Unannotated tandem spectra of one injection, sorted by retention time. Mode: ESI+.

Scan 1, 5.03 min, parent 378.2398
-----
[107.0771 100]
[107.0837 98]
[157.0959 47]
[107.0705 46]
[107.0903 44]
[253.1459 43]
[157.0880 39]
[147.0645 38]
[157.1039 33]
[207.0125 29]
[253.1358 29]
[253.1560 29]
[102.1279 28]
[331.1846 28]
-----

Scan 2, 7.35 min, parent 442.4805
-----
[178.0752 100]
[367.2521 74]
[95.0848 71]
[173.0851 67]
[244.1633 65]
[230.1496 61]
[438.1852 53]
[95.0786 52]
[95.0909 50]
[107.0837 50]
[293.2173 45]
[121.0919 42]
[213.1523 41]
[147.1108 38]
-----

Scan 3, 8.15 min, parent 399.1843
-----
[100.1100 100]
[100.1036 97]
[100.1163 49]
[100.0972 43]
[119.0806 35]
[119.0876 34]
[144.0839 34]
[144.0915 33]
[211.0435 25]
[321.1149 24]
[211.0527 24]
[162.1348 22]
[252.1769 22]
[119.0737 20]
-----

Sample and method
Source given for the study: Fungi
Instrument: micrOTOF
Preparation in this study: Crude extracts of fungal pure cultures analysed by UPLC-HR-ESI-MS/MS on a micrOTOF instrument.
This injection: material: crude extract of pure culture; method: UPLC-HR-ESI-MS/MS micrOTOF; setting: root endosphere of plants, Europe
Study: Metabolomics-based chemotaxonomy of root endophytic fungi - UPLC-HR-ESI-MS/MS dataset
Tags: Endophytes, Fungi
